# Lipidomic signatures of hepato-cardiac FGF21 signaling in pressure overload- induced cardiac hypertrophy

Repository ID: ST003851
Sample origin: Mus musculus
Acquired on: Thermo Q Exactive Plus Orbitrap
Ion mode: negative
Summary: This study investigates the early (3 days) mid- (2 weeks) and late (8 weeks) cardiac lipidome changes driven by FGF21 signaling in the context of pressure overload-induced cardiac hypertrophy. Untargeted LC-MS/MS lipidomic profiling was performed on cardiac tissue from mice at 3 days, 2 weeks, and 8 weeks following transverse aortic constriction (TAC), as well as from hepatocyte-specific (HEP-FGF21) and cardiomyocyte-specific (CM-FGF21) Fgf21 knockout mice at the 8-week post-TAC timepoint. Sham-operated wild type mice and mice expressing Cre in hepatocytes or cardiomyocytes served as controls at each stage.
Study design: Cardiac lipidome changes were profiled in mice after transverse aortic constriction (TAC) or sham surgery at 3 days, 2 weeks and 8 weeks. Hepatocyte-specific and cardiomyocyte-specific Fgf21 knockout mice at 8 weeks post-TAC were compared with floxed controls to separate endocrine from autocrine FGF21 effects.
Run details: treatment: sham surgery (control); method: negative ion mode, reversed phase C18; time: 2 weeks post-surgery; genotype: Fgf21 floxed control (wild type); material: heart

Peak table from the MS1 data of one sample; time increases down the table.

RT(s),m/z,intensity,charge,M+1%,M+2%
9,220.8868,9.4e4,-,-,-
25,215.8453,2.1e5,-,-,-
28,220.8868,7.5e4,-,-,-
28,222.8838,6.3e4,-,-,-
30,202.8562,2.1e5,-,-,-
31,221.8292,1.2e5,-,-,-
31,279.8719,8.7e4,-,-,-
31,220.8323,8.7e4,-,-,-
31,297.8700,9.4e4,-,-,-
33,403.0026,7.0e4,-,-,-
35,227.0919,2.1e5,-,-,-
35,231.0098,1.9e5,-,-,-
35,215.0917,7.5e4,-,-,-
35,417.0174,6.8e4,-,-,-
35,203.0552,6.4e4,-,-,-
37,203.9452,2.5e5,-,-,-
37,161.9343,1.8e5,-,-,-
37,178.9767,1.7e5,-,-,-
37,276.9540,1.6e5,-,-,-
37,217.0133,1.2e5,-,-,-
37,175.9676,9.2e4,-,-,-
37,169.0858,9.2e4,-,-,-
37,262.9097,8.0e4,-,-,-
37,454.9273,6.7e4,-,-,-
39,173.9250,2.8e5,-,-,-
39,206.9718,2.7e5,-,-,-
39,160.8914,2.6e5,-,-,-
39,306.9096,2.4e5,-,-,-
39,156.8936,2.3e5,-,-,-
39,291.9471,1.1e5,-,-,-
39,228.8533,1.0e5,-,-,-
39,263.9174,9.6e4,-,-,-
39,216.8531,7.9e4,-,-,-
39,198.9410,7.7e4,-,-,-
39,501.9211,7.0e4,-,-,-
39,420.8902,6.8e4,-,-,-
39,203.9401,6.8e4,-,-,-
41,287.9039,2.6e5,-,-,-
41,159.8926,2.0e5,-,-,-
41,164.8942,1.4e5,-,-,-
41,161.8927,1.4e5,-,-,-
41,158.8919,1.1e5,-,-,-
41,199.8637,1.0e5,-,-,-
41,190.8873,9.9e4,-,-,-
41,229.1441,6.4e4,-,-,-
42,256.9064,2.8e5,-,-,-
42,260.8990,1.4e5,-,-,-
42,204.9396,1.4e5,-,-,-
42,173.1171,7.0e4,-,-,-
42,184.8887,6.5e4,-,-,-
42,253.1444,8.1e4,-,-,-
42,193.0861,6.6e4,-,-,-
43,297.8784,2.2e5,-,-,-
43,265.1479,1.5e5,-,-,-
43,214.0502,9.0e4,-,-,-
44,438.0991,1.2e5,-,-,-
44,396.0991,1.1e5,-,-,-
44,309.1654,1.0e5,-,-,-
44,223.1697,9.8e4,-,-,-
44,409.0966,9.4e4,-,-,-
44,368.0573,9.3e4,-,-,-
44,361.1514,8.7e4,-,-,-
44,475.1312,8.2e4,-,-,-
44,412.0756,8.0e4,-,-,-
44,361.1641,6.5e4,-,-,-
45,587.3595,2.0e5,1,45,-
45,339.0546,1.7e5,-,-,-
45,391.1072,1.6e5,-,-,-
45,422.1045,1.4e5,-,-,-
45,241.1443,1.4e5,-,-,-
45,456.2972,1.1e5,-,-,-
45,267.1968,1.0e5,-,-,-
45,295.1549,8.2e4,-,-,-
45,211.1332,8.1e4,-,-,-
45,536.0813,7.6e4,-,-,-
45,192.1146,6.8e4,-,-,-
46,392.0939,9.8e4,-,-,-
46,510.0796,8.8e4,-,-,-
46,202.8583,7.5e4,-,-,-
46,260.9047,6.2e4,-,-,-
46,154.0622,1.2e5,-,-,-
46,386.9411,7.8e4,-,-,-
46,552.0764,7.5e4,-,-,-
46,235.1336,7.4e4,-,-,-
46,432.2969,7.0e4,-,-,-
47,421.2273,1.9e5,1,27,-
47,243.1964,1.3e5,-,-,-
47,373.1431,8.4e4,-,-,-
47,183.8550,8.4e4,-,-,-
48,311.1639,2.6e5,1,18,27
48,194.0813,1.8e5,-,-,-
48,225.1855,1.6e5,-,-,-
48,288.9040,6.7e4,-,-,-
48,482.3126,6.6e4,-,-,-
48,300.7844,8.7e4,-,-,-
49,269.2125,1.3e5,1,22,-
49,234.8196,1.3e5,-,-,-
49,277.8748,1.1e5,-,-,-
49,299.7765,6.3e4,-,-,-
50,388.1561,1.8e5,1,26,-
50,458.3128,1.1e5,1,37,-
50,417.8764,8.4e4,1,35,-
50,586.3158,2.4e5,1,33,-
50,440.3022,1.9e5,1,26,-
50,394.2967,6.1e4,-,-,-
51,297.8787,1.3e5,-,-,-
51,221.8292,7.3e4,-,-,-
52,161.9124,1.5e5,-,-,-
52,421.8853,1.2e5,-,-,-
52,295.2216,8.4e4,-,-,-
53,219.8322,1.9e5,-,-,-
53,197.8557,9.4e4,-,-,-
54,562.3157,1.6e5,1,35,-
54,190.8583,6.3e4,-,-,-
54,229.8612,1.7e5,-,-,-
54,277.2175,8.3e4,-,-,-
54,466.3178,6.6e4,-,-,-
55,512.2998,1.0e5,-,-,-
55,216.8455,9.5e4,-,-,-
55,760.2621,6.8e4,-,-,-
56,552.3102,1.1e5,-,-,-
56,761.2607,7.2e4,-,-,-
57,233.1543,2.7e5,-,-,-
57,227.2012,2.1e5,-,-,-
57,416.3026,1.0e5,-,-,-
57,726.3111,9.9e4,1,42,-
57,230.9879,7.4e4,-,-,-
58,324.8981,1.2e5,-,-,-
58,640.3264,1.1e5,-,-,-
58,447.0277,8.4e4,-,-,-
59,301.9560,9.0e4,-,-,-
59,673.2078,6.9e4,-,-,-
59,531.0270,6.8e4,-,-,-
59,220.8868,8.7e4,-,-,-
59,322.7982,6.3e4,-,-,-
60,442.3180,1.4e5,-,-,-
61,539.3188,1.3e5,-,-,-
61,289.0118,7.8e4,-,-,-
61,303.2333,6.9e4,-,-,-
61,253.2173,2.0e5,-,-,-
61,218.9880,1.3e5,-,-,-
61,678.3103,1.3e5,1,51,-
61,230.9881,7.3e4,-,-,-
61,527.0351,6.6e4,-,-,-
61,556.3260,6.5e4,-,-,-
61,481.0131,6.2e4,-,-,-
62,504.3104,2.1e5,1,32,-
62,245.0042,7.3e4,-,-,-
62,1083.6644,6.6e4,-,-,-
62,526.2945,1.3e5,-,-,-
62,712.2625,1.0e5,-,-,-
62,650.2830,7.1e4,-,-,-
62,324.7953,6.3e4,-,-,-
62,367.0042,6.2e4,-,-,-
62,511.0402,6.1e4,-,-,-
62,369.0362,6.1e4,-,-,-
63,713.2605,1.4e5,1,36,-
64,212.9973,7.4e4,-,-,-
64,488.3047,6.3e4,-,-,-
64,526.3155,2.0e5,1,25,-
64,514.3202,1.1e5,1,29,-
64,188.0918,8.6e4,-,-,-
64,262.9951,8.4e4,-,-,-
64,256.9552,7.9e4,-,-,-
65,280.2365,1.4e5,-,-,-
65,283.7818,7.1e4,-,-,-
65,325.2390,6.9e4,-,-,-
67,250.1448,1.3e5,-,-,-
67,402.8815,7.7e4,-,-,-
68,249.1495,8.9e4,-,-,-
69,202.8583,6.2e4,-,-,-
70,417.8765,7.6e4,-,-,-
70,349.8172,7.3e4,-,-,-
71,401.8812,2.1e5,-,-,-
72,680.3791,8.1e4,-,-,-
72,561.0373,7.0e4,-,-,-
72,212.9970,6.9e4,-,-,-
73,401.0057,8.9e4,-,-,-
73,959.6118,6.7e4,-,-,-
73,358.8485,6.5e4,-,-,-
74,624.3524,2.0e5,-,-,-
74,192.9280,1.8e5,-,-,-
74,792.1833,9.8e4,1,62,-
74,186.9978,9.7e4,-,-,-
74,437.0235,8.2e4,-,-,-
74,154.9913,7.8e4,-,-,-
74,460.2841,7.8e4,-,-,-
74,277.0108,6.7e4,-,-,-
74,269.0056,6.2e4,-,-,-
74,541.0309,6.1e4,-,-,-
74,173.0020,6.1e4,-,-,-
75,321.2205,1.9e5,-,-,-
75,273.0170,1.1e5,-,-,-
75,643.2541,9.8e4,-,-,-
75,791.1855,9.6e4,-,-,-
75,171.0063,7.8e4,-,-,-
75,337.0298,7.8e4,-,-,-
75,433.0119,7.6e4,-,-,-
75,485.0248,6.9e4,-,-,-
75,190.9927,6.8e4,-,-,-
